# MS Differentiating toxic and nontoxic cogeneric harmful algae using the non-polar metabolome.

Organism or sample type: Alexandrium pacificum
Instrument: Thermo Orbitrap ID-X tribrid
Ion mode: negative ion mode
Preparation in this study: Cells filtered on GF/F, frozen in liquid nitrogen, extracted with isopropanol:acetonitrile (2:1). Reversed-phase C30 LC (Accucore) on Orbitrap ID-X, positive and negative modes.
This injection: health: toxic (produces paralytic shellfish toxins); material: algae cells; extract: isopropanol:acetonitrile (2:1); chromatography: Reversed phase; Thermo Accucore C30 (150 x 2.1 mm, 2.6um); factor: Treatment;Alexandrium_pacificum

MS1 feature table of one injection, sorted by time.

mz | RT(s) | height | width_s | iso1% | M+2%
579.499 | 223 | 2.7e5 | 8 | - | -
608.246 | 223 | 2.4e5 | 3 | - | -
650.500 | 223 | 2.1e5 | 6 | 45 | -
691.588 | 223 | 2.1e5 | 11 | 56 | -
968.684 | 223 | 1.9e5 | 7 | 75 | -
790.503 | 223 | 1.8e5 | 4 | - | -
723.614 | 223 | 1.6e5 | 6 | - | -
583.421 | 223 | 1.5e5 | 6 | - | -
680.591 | 223 | 1.5e5 | 9 | - | -
1125.658 | 223 | 1.4e5 | 2 | - | -
539.469 | 223 | 1.4e5 | 9 | - | -
865.514 | 223 | 1.4e5 | 4 | - | -
709.526 | 224 | 5.0e5 | 6 | 50 | -
521.459 | 224 | 3.5e5 | 9 | - | -
757.503 | 224 | 1.8e5 | 3 | - | -
1161.636 | 224 | 1.8e5 | 3 | 45 | -
800.478 | 224 | 1.7e5 | 4 | - | -
622.524 | 224 | 1.6e5 | 7 | - | -
735.651 | 224 | 1.4e5 | 10 | - | -
842.579 | 224 | 3.8e5 | 7 | 53 | -
967.508 | 225 | 8.0e5 | 5 | 69 | 28
715.500 | 225 | 6.9e5 | 4 | 34 | -
507.443 | 225 | 5.9e5 | 5 | 32 | -
693.471 | 225 | 4.3e5 | 4 | 44 | -
647.537 | 225 | 3.7e5 | 4 | 40 | -
902.637 | 225 | 1.8e5 | 9 | 70 | -
1139.621 | 225 | 1.8e5 | 3 | 56 | -
1009.611 | 225 | 1.6e5 | 3 | - | -
482.430 | 225 | 1.5e5 | 8 | - | -
723.541 | 225 | 1.4e5 | 6 | - | -
705.604 | 225 | 1.4e5 | 11 | - | -
688.516 | 226 | 7.4e5 | 4 | 40 | 11
789.516 | 226 | 6.6e5 | 4 | 57 | 14
906.632 | 226 | 2.7e5 | 4 | 72 | -
794.488 | 226 | 2.1e5 | 3 | 42 | -
373.010 | 226 | 1.8e5 | 12 | - | -
733.635 | 226 | 1.5e5 | 11 | - | -
439.416 | 226 | 4.3e5 | 11 | 31 | -
299.099 | 226 | 4.3e5 | 10 | - | -
649.577 | 226 | 3.7e5 | 6 | 46 | -
748.498 | 226 | 3.5e5 | 3 | 55 | -
859.667 | 226 | 2.8e5 | 4 | 61 | -
670.482 | 226 | 2.7e5 | 3 | 41 | -
637.577 | 226 | 2.3e5 | 4 | 41 | -
816.519 | 226 | 1.9e5 | 6 | - | -
721.635 | 226 | 1.8e5 | 11 | - | -
535.474 | 226 | 1.8e5 | 4 | - | -
821.534 | 226 | 1.8e5 | 2 | - | -
649.516 | 226 | 1.7e5 | 4 | 58 | -
495.443 | 226 | 1.5e5 | 10 | - | -
1765.952 | 226 | 1.4e5 | 30 | - | -
655.458 | 227 | 8.2e5 | 3 | - | -
698.469 | 227 | 5.8e5 | 3 | - | -
453.432 | 227 | 3.8e5 | 3 | 30 | -
707.510 | 227 | 3.1e5 | 2 | 54 | -
634.505 | 227 | 2.7e5 | 3 | - | -
765.516 | 227 | 2.6e5 | 5 | 58 | -
563.504 | 227 | 2.3e5 | 10 | 38 | -
776.545 | 227 | 2.3e5 | 6 | 53 | -
707.487 | 227 | 2.3e5 | 6 | - | -
647.433 | 227 | 2.1e5 | 2 | - | -
649.468 | 227 | 1.8e5 | 3 | 63 | -
815.532 | 227 | 1.7e5 | 4 | 66 | -
679.624 | 227 | 1.6e5 | 11 | - | -
875.562 | 227 | 1.6e5 | 3 | 49 | -
857.652 | 227 | 1.6e5 | 8 | - | -
405.017 | 227 | 1.6e5 | 15 | - | -
913.586 | 228 | 5.1e5 | 9 | - | -
1455.056 | 228 | 3.0e5 | 3 | 88 | 50
779.499 | 228 | 1.9e5 | 6 | 46 | -
1897.246 | 228 | 1.9e5 | 4 | 86 | 57
834.567 | 229 | 8.8e5 | 6 | 60 | 32
784.571 | 229 | 2.4e5 | 2 | 56 | -
784.557 | 229 | 1.5e5 | 6 | - | -
1610.181 | 230 | 1.7e5 | 6 | - | -
785.561 | 230 | 1.5e5 | 4 | - | -
1519.089 | 231 | 4.0e5 | 4 | 72 | 42
1544.161 | 231 | 2.8e5 | 4 | 91 | 71
716.487 | 231 | 2.7e5 | 6 | - | -
1712.179 | 231 | 1.4e5 | 6 | - | -
836.574 | 231 | 1.4e5 | 6 | - | -
746.506 | 232 | 6.3e5 | 2 | - | -
803.565 | 232 | 1.4e5 | 11 | - | -
912.582 | 232 | 8.4e5 | 9 | - | -
1607.172 | 232 | 6.1e5 | 7 | 105 | 60
914.589 | 232 | 1.4e5 | 9 | - | -
784.574 | 233 | 2.1e5 | 6 | - | -
846.529 | 233 | 3.5e5 | 6 | 57 | -
776.517 | 233 | 2.7e5 | 4 | 43 | -
623.466 | 233 | 1.5e5 | 8 | - | -
1365.950 | 234 | 7.0e5 | 3 | 99 | 59
870.610 | 234 | 6.9e5 | 4 | 62 | 25
649.577 | 234 | 4.3e5 | 5 | 52 | -
899.605 | 234 | 2.8e5 | 3 | 50 | -
551.470 | 234 | 2.6e5 | 4 | 41 | -
730.503 | 234 | 2.6e5 | 4 | 50 | -
788.590 | 234 | 2.0e5 | 4 | - | -
784.514 | 234 | 1.6e5 | 3 | - | -
617.551 | 234 | 1.3e5 | 6 | - | -
675.532 | 234 | 1.3e5 | 4 | 58 | -
586.483 | 234 | 5.7e5 | 2 | 54 | -
481.427 | 234 | 5.0e5 | 4 | 35 | -
972.627 | 234 | 5.0e5 | 4 | 50 | 19
521.459 | 234 | 4.4e5 | 4 | 37 | -
605.551 | 234 | 3.4e5 | 4 | 40 | -
727.516 | 234 | 3.2e5 | 3 | 39 | -
585.328 | 234 | 3.2e5 | 4 | - | -
551.506 | 234 | 2.9e5 | 4 | 48 | -
679.588 | 234 | 2.6e5 | 4 | 45 | -
451.416 | 234 | 2.6e5 | 3 | 35 | -
695.445 | 234 | 2.2e5 | 4 | 54 | -
621.546 | 234 | 2.1e5 | 11 | - | -
653.511 | 234 | 2.0e5 | 3 | - | -
875.561 | 234 | 2.0e5 | 3 | - | -
717.474 | 234 | 1.9e5 | 3 | - | -
1092.567 | 234 | 1.9e5 | 3 | 61 | -
857.651 | 234 | 1.9e5 | 4 | 72 | -
649.468 | 234 | 1.9e5 | 3 | 42 | -
607.530 | 234 | 1.7e5 | 4 | 38 | -
649.614 | 234 | 1.7e5 | 4 | 40 | -
439.416 | 234 | 1.6e5 | 6 | - | -
453.432 | 234 | 1.6e5 | 10 | - | -
579.499 | 234 | 1.6e5 | 11 | - | -
793.559 | 234 | 1.6e5 | 5 | - | -
523.474 | 234 | 1.6e5 | 6 | - | -
825.531 | 234 | 1.4e5 | 4 | - | -
671.510 | 235 | 7.5e5 | 7 | 48 | -
635.562 | 235 | 5.1e5 | 4 | 37 | -
700.477 | 235 | 3.9e5 | 2 | 39 | -
772.558 | 235 | 3.3e5 | 4 | 47 | -
738.532 | 235 | 3.3e5 | 3 | 53 | -
819.451 | 235 | 3.0e5 | 3 | 43 | -
577.520 | 235 | 2.6e5 | 4 | 35 | -
802.561 | 235 | 2.6e5 | 12 | - | -
695.619 | 235 | 2.0e5 | 7 | 49 | -
1043.560 | 235 | 2.0e5 | 4 | 95 | -
735.542 | 235 | 1.7e5 | 4 | 54 | -
735.615 | 235 | 1.5e5 | 19 | - | -
586.484 | 235 | 7.7e5 | 2 | 39 | -
1276.938 | 235 | 2.0e5 | 3 | 74 | -
694.607 | 235 | 1.5e5 | 15 | - | -
487.020 | 235 | 1.5e5 | 10 | - | -
423.007 | 235 | 1.4e5 | 12 | - | -
1013.514 | 236 | 4.7e5 | 5 | 74 | -
638.500 | 236 | 4.1e5 | 4 | 29 | -
622.460 | 236 | 3.4e5 | 4 | - | -
1203.954 | 236 | 3.2e5 | 3 | 72 | -
807.519 | 236 | 3.1e5 | 4 | 47 | -
736.493 | 236 | 2.0e5 | 4 | - | -
1615.128 | 236 | 1.6e5 | 5 | 99 | -
705.604 | 236 | 1.6e5 | 12 | 53 | -
674.476 | 237 | 2.2e5 | 6 | - | -
871.558 | 237 | 2.0e5 | 5 | 53 | -
469.402 | 237 | 1.8e5 | 3 | - | -
1433.002 | 237 | 3.7e5 | 3 | 87 | 34
1632.071 | 237 | 2.4e5 | 4 | 130 | 63
684.449 | 237 | 2.2e5 | 5 | 55 | -
862.626 | 238 | 5.0e5 | 5 | 55 | 20
851.509 | 238 | 1.7e5 | 3 | - | -
1459.017 | 238 | 1.4e5 | 3 | - | -
204.989 | 238 | 1.3e5 | 25 | - | -
883.519 | 238 | 5.8e5 | 5 | 54 | 19
996.658 | 238 | 5.6e5 | 4 | 83 | 23
745.541 | 238 | 4.5e5 | 4 | 59 | -
798.529 | 238 | 1.6e5 | 4 | - | -
535.511 | 238 | 1.3e5 | 6 | - | -
1040.901 | 239 | 7.8e5 | 3 | 57 | 21
1239.972 | 239 | 2.4e5 | 3 | 110 | 43
661.577 | 239 | 2.0e5 | 6 | - | -
750.552 | 239 | 1.7e5 | 4 | 57 | -
632.439 | 239 | 1.5e5 | 4 | - | -
861.683 | 239 | 1.5e5 | 6 | 74 | -
1185.750 | 239 | 1.4e5 | 3 | - | -
1066.917 | 239 | 6.4e5 | 3 | 74 | 15
772.513 | 239 | 4.8e5 | 7 | 48 | -
771.518 | 239 | 4.6e5 | 3 | 37 | 51
565.520 | 239 | 2.8e5 | 9 | - | -
1107.318 | 239 | 2.7e5 | 4 | 32 | -
651.484 | 239 | 2.5e5 | 4 | 57 | -
786.530 | 239 | 2.2e5 | 4 | - | -
631.567 | 239 | 1.8e5 | 4 | - | -
662.581 | 239 | 1.5e5 | 3 | - | -
583.414 | 240 | 7.6e5 | 3 | 26 | -
841.547 | 240 | 6.7e5 | 4 | 73 | 21
383.353 | 240 | 4.8e5 | 3 | 28 | -
501.396 | 240 | 4.1e5 | 4 | 42 | -
712.492 | 240 | 4.0e5 | 4 | 46 | -
597.452 | 240 | 2.9e5 | 5 | 30 | -
173.435 | 240 | 2.3e5 | 16 | - | -
864.546 | 240 | 2.3e5 | 4 | 44 | -
635.537 | 240 | 1.8e5 | 4 | 55 | -
883.848 | 240 | 1.5e5 | 3 | - | -
573.417 | 240 | 1.5e5 | 4 | - | -
698.468 | 240 | 1.4e5 | 3 | - | -
1054.917 | 240 | 8.0e5 | 3 | 56 | 22
725.481 | 240 | 6.1e5 | 4 | 45 | 16
790.561 | 240 | 3.9e5 | 4 | 41 | -
985.519 | 240 | 3.9e5 | 4 | 78 | -
835.569 | 240 | 3.8e5 | 6 | 45 | -
700.492 | 240 | 2.5e5 | 4 | - | -
1106.917 | 240 | 2.2e5 | 3 | - | -
537.426 | 240 | 2.1e5 | 3 | - | -
807.792 | 240 | 2.0e5 | 3 | - | -
1105.913 | 240 | 1.9e5 | 4 | - | -
859.667 | 240 | 1.9e5 | 13 | 63 | -
486.428 | 240 | 1.7e5 | 3 | - | -
1079.898 | 240 | 1.6e5 | 3 | - | -
159.975 | 240 | 1.5e5 | 6 | - | -
648.453 | 241 | 5.9e5 | 4 | 26 | -
699.465 | 241 | 5.7e5 | 4 | 46 | -
715.500 | 241 | 4.2e5 | 4 | 56 | -
495.443 | 241 | 3.9e5 | 6 | - | -
912.582 | 241 | 2.5e5 | 3 | - | -
803.545 | 241 | 2.5e5 | 4 | 49 | -
721.635 | 241 | 2.4e5 | 10 | - | -
724.483 | 241 | 2.3e5 | 5 | - | -
1079.955 | 241 | 2.2e5 | 4 | 97 | -
681.473 | 241 | 1.6e5 | 4 | - | -
655.458 | 241 | 1.6e5 | 4 | - | -
308.998 | 241 | 1.3e5 | 15 | - | -
816.576 | 242 | 7.6e5 | 4 | 55 | -
679.526 | 242 | 4.7e5 | 8 | 43 | -
663.593 | 242 | 4.3e5 | 12 | 53 | -
693.604 | 242 | 3.0e5 | 11 | - | -
547.511 | 242 | 1.9e5 | 4 | 46 | -
609.582 | 242 | 1.4e5 | 12 | - | -
1080.933 | 242 | 8.8e5 | 3 | 80 | 28
637.577 | 242 | 7.6e5 | 5 | 47 | -
705.542 | 242 | 6.7e5 | 3 | 36 | -
1025.254 | 242 | 4.3e5 | 4 | 88 | 71
889.578 | 242 | 1.7e5 | 3 | - | -
621.582 | 243 | 7.4e5 | 7 | 38 | 10
551.542 | 243 | 3.4e5 | 11 | 41 | -
652.597 | 243 | 2.4e5 | 9 | - | -
549.454 | 243 | 1.6e5 | 5 | - | -
1451.016 | 243 | 4.2e5 | 3 | 94 | 27
1684.113 | 243 | 2.2e5 | 3 | 97 | 56
681.531 | 243 | 1.4e5 | 7 | - | -
1610.018 | 244 | 2.5e5 | 4 | - | -
1596.125 | 244 | 1.5e5 | 4 | - | -
1616.114 | 244 | 1.4e5 | 3 | 97 | 61
862.505 | 244 | 5.9e5 | 7 | - | -
561.419 | 245 | 2.1e5 | 4 | - | -
734.505 | 245 | 1.8e5 | 2 | - | -
505.011 | 245 | 1.3e5 | 5 | - | -
797.516 | 245 | 5.3e5 | 5 | 25 | -
195.811 | 245 | 5.1e5 | 8 | - | -
1593.112 | 245 | 4.9e5 | 4 | 120 | 51
521.459 | 245 | 4.8e5 | 7 | 38 | -
199.805 | 245 | 3.6e5 | 6 | - | -
1611.021 | 245 | 2.2e5 | 5 | 44 | -
813.625 | 245 | 1.6e5 | 4 | - | -
1155.929 | 245 | 1.4e5 | 3 | - | -
651.593 | 246 | 5.0e5 | 7 | - | -
653.500 | 246 | 3.5e5 | 5 | 39 | -
675.484 | 246 | 2.5e5 | 5 | 45 | -
926.624 | 246 | 1.5e5 | 4 | - | -
691.588 | 246 | 1.4e5 | 29 | - | -
925.621 | 246 | 1.4e5 | 6 | - | -
743.522 | 246 | 1.3e5 | 7 | - | -
197.808 | 247 | 8.0e5 | 7 | - | -
873.537 | 247 | 5.5e5 | 4 | 54 | 24
661.468 | 247 | 3.5e5 | 3 | 40 | -
465.432 | 247 | 3.2e5 | 5 | - | -
971.503 | 247 | 3.1e5 | 4 | 87 | -
1531.087 | 247 | 2.3e5 | 4 | 97 | 65
231.932 | 247 | 2.2e5 | 8 | - | -
863.508 | 247 | 2.0e5 | 7 | - | -
725.548 | 247 | 1.6e5 | 4 | 54 | -
553.428 | 247 | 1.6e5 | 4 | 36 | -
637.541 | 247 | 1.6e5 | 26 | 51 | -
730.503 | 247 | 1.5e5 | 7 | - | -
1417.982 | 247 | 7.4e5 | 3 | 107 | 64
714.532 | 247 | 7.1e5 | 4 | 49 | -
495.454 | 247 | 4.7e5 | 3 | 26 | -
745.526 | 247 | 3.4e5 | 5 | 59 | -
516.428 | 247 | 3.2e5 | 4 | - | -
551.469 | 247 | 3.1e5 | 4 | - | -
760.522 | 247 | 3.0e5 | 7 | - | -
723.662 | 247 | 1.7e5 | 6 | - | -
827.547 | 247 | 1.7e5 | 4 | - | -
586.483 | 248 | 5.4e5 | 3 | 36 | -
724.666 | 248 | 1.6e5 | 4 | - | -
707.489 | 248 | 1.6e5 | 3 | - | -
623.598 | 248 | 1.5e5 | 3 | 65 | -
721.461 | 248 | 3.5e5 | 5 | 43 | 38
703.625 | 248 | 2.0e5 | 13 | 44 | -
751.496 | 248 | 2.0e5 | 4 | - | -
1571.055 | 249 | 3.3e5 | 3 | 139 | 59
170.833 | 249 | 2.3e5 | 4 | - | -
817.657 | 249 | 2.1e5 | 6 | 67 | -
700.480 | 249 | 1.7e5 | 5 | - | -
622.460 | 249 | 2.9e5 | 4 | 40 | -
623.598 | 249 | 2.3e5 | 3 | 43 | -
887.518 | 249 | 2.2e5 | 4 | 60 | -
172.830 | 249 | 1.8e5 | 4 | - | -
168.836 | 249 | 1.7e5 | 4 | - | -
1597.070 | 249 | 1.4e5 | 4 | 118 | 57
702.531 | 250 | 3.6e5 | 4 | 37 | -
812.509 | 250 | 2.9e5 | 4 | 57 | 39
845.467 | 250 | 1.9e5 | 6 | 70 | -
1600.078 | 250 | 1.9e5 | 3 | 91 | -
999.534 | 250 | 1.8e5 | 5 | 62 | -
810.529 | 250 | 1.4e5 | 6 | - | -
505.011 | 250 | 1.3e5 | 14 | - | -
858.610 | 250 | 6.4e5 | 4 | 48 | 16
890.525 | 250 | 5.0e5 | 4 | 72 | -
762.508 | 250 | 2.7e5 | 4 | 51 | -
776.532 | 250 | 2.3e5 | 5 | 39 | -
599.433 | 250 | 1.8e5 | 5 | - | -
936.515 | 250 | 1.6e5 | 3 | 68 | -
788.524 | 251 | 3.7e5 | 4 | 49 | -
797.558 | 252 | 1.5e5 | 5 | 61 | -
847.558 | 252 | 3.8e5 | 6 | 49 | -
574.482 | 252 | 3.2e5 | 2 | - | -
355.019 | 252 | 1.7e5 | 13 | - | -
419.032 | 252 | 1.6e5 | 6 | - | -
291.008 | 252 | 1.3e5 | 14 | - | -
391.001 | 252 | 1.3e5 | 9 | - | -
758.519 | 253 | 3.9e5 | 3 | - | -
870.593 | 253 | 3.4e5 | 4 | 54 | -
662.476 | 253 | 2.9e5 | 4 | 51 | -
816.576 | 253 | 4.8e5 | 6 | 51 | 16
299.099 | 253 | 3.7e5 | 20 | - | -
838.569 | 253 | 3.3e5 | 4 | 54 | -
804.509 | 253 | 1.9e5 | 3 | 42 | -
861.560 | 253 | 1.5e5 | 6 | 78 | -
673.449 | 253 | 1.5e5 | 7 | - | -
821.542 | 254 | 8.7e5 | 5 | - | -
734.467 | 254 | 4.0e5 | 3 | 38 | -
771.518 | 254 | 3.3e5 | 4 | 46 | -
700.484 | 254 | 2.8e5 | 4 | - | -
667.526 | 254 | 2.2e5 | 4 | 54 | -
496.446 | 254 | 1.9e5 | 7 | - | -
724.573 | 254 | 1.6e5 | 4 | - | -
593.515 | 254 | 1.5e5 | 12 | - | -
878.561 | 254 | 1.4e5 | 4 | - | -
610.460 | 254 | 6.7e5 | 4 | 40 | 28
727.516 | 254 | 5.3e5 | 4 | 48 | -
779.604 | 254 | 5.2e5 | 4 | 56 | -
743.532 | 254 | 3.8e5 | 4 | 53 | -
657.473 | 254 | 2.1e5 | 3 | - | -
495.454 | 254 | 2.0e5 | 6 | - | -
425.400 | 254 | 1.8e5 | 6 | - | -
908.611 | 254 | 1.7e5 | 4 | 71 | -
553.483 | 254 | 1.3e5 | 7 | - | -
623.536 | 255 | 8.4e5 | 5 | 41 | 10
535.474 | 255 | 6.7e5 | 6 | 28 | -
659.541 | 255 | 6.5e5 | 4 | 48 | -
945.577 | 255 | 5.2e5 | 4 | 61 | 15
465.432 | 255 | 3.9e5 | 5 | 35 | -
758.579 | 255 | 2.9e5 | 8 | - | -
917.544 | 255 | 2.7e5 | 4 | 58 | -
631.458 | 255 | 2.4e5 | 5 | - | -
649.468 | 255 | 2.4e5 | 4 | 41 | -
1015.529 | 255 | 1.8e5 | 3 | 56 | -
711.484 | 255 | 1.7e5 | 4 | - | -
1099.664 | 255 | 1.4e5 | 3 | - | -
724.480 | 255 | 1.4e5 | 4 | - | -
697.460 | 255 | 7.1e5 | 4 | 50 | 35
674.468 | 255 | 5.0e5 | 5 | - | -
821.467 | 255 | 4.5e5 | 4 | 60 | -
767.532 | 255 | 3.6e5 | 5 | 44 | -
815.641 | 255 | 2.0e5 | 6 | 75 | -
761.666 | 255 | 1.3e5 | 11 | - | -
760.513 | 256 | 7.9e5 | 5 | 48 | -
787.514 | 256 | 5.6e5 | 4 | - | -
665.609 | 256 | 2.6e5 | 6 | 43 | -
911.520 | 256 | 1.8e5 | 3 | - | -
780.519 | 256 | 1.8e5 | 4 | - | -
912.523 | 256 | 1.8e5 | 2 | - | -
969.524 | 256 | 1.4e5 | 4 | 85 | -
828.621 | 256 | 1.4e5 | 5 | - | -
810.537 | 256 | 1.3e5 | 4 | - | -
633.582 | 257 | 4.8e5 | 6 | 40 | -
495.443 | 257 | 4.3e5 | 14 | - | -
949.620 | 257 | 2.4e5 | 6 | 74 | -
789.511 | 257 | 1.9e5 | 4 | 48 | -
1252.947 | 257 | 1.9e5 | 3 | - | -
1287.732 | 257 | 1.8e5 | 4 | 79 | -
591.535 | 257 | 1.7e5 | 6 | - | -
1251.943 | 257 | 1.4e5 | 4 | - | -
565.556 | 257 | 6.2e5 | 4 | - | -
760.522 | 257 | 3.4e5 | 4 | - | -
693.542 | 257 | 2.9e5 | 6 | 43 | -
1397.974 | 257 | 1.9e5 | 5 | 110 | 49
1065.635 | 257 | 1.8e5 | 4 | 71 | -
1121.334 | 258 | 3.3e5 | 5 | 37 | -
777.589 | 258 | 3.1e5 | 7 | 68 | -
806.543 | 258 | 2.4e5 | 4 | 68 | -
493.463 | 258 | 1.8e5 | 12 | - | -
689.645 | 258 | 1.6e5 | 4 | - | -
1333.001 | 258 | 6.0e5 | 3 | 92 | 37
627.484 | 258 | 1.8e5 | 4 | - | -
1423.053 | 259 | 3.9e5 | 4 | 110 | 51
1480.075 | 259 | 2.5e5 | 3 | 98 | -
1364.007 | 259 | 2.1e5 | 3 | 82 | -
566.559 | 259 | 1.9e5 | 8 | - | -
768.476 | 259 | 1.8e5 | 3 | - | -
1623.157 | 259 | 1.8e5 | 3 | 113 | 57
